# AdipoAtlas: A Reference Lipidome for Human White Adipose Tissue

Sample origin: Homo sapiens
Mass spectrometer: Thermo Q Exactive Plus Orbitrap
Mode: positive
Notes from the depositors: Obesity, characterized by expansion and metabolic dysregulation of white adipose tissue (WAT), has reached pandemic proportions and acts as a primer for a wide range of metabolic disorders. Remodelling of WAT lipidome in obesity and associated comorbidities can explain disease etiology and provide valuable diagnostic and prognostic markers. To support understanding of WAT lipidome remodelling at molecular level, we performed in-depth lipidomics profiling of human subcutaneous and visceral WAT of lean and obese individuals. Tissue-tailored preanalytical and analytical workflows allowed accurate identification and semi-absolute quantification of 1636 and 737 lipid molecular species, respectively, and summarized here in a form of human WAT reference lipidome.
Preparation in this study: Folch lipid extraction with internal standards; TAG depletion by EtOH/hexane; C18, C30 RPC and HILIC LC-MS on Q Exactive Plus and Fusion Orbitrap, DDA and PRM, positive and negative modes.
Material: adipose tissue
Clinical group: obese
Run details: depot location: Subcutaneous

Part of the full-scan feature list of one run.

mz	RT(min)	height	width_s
835.160	7.53	2.5e5	6
825.685	7.53	5.6e5	8
425.311	7.54	2.3e6	8
199.039	7.54	1.1e6	19
210.058	7.54	7.6e5	21
434.298	7.54	3.9e5	6
417.323	7.54	3.5e5	7
559.033	7.54	3.3e5	13
228.069	7.55	4.8e5	151
831.651	7.55	4.3e5	6
435.807	7.55	2.8e5	10
829.531	7.55	2.3e5	15
165.051	7.56	1.7e6	3
214.095	7.56	4.3e5	7
836.167	7.57	2.2e5	8
831.634	7.57	2.1e5	7
827.700	7.58	2.7e6	8
797.653	7.58	1.2e6	8
821.650	7.58	8.9e5	9
851.641	7.58	7.6e5	10
841.716	7.58	7.1e5	8
435.306	7.58	5.6e5	9
911.653	7.58	4.0e5	5
826.688	7.58	4.0e5	8
735.628	7.58	3.6e5	6
719.606	7.58	3.5e5	6
418.832	7.58	3.1e5	8
203.419	7.58	2.6e5	8
831.143	7.58	2.5e5	3
446.833	7.58	2.3e5	4
849.682	7.58	2.3e5	8
830.033	7.58	2.2e5	16
825.170	7.58	2.0e5	6
436.303	7.59	2.4e5	5
419.311	7.59	5.1e5	9
165.051	7.61	1.7e6	11
727.573	7.61	1.4e6	11
798.656	7.61	6.3e5	8
813.724	7.61	5.0e5	8
813.644	7.61	4.8e5	9
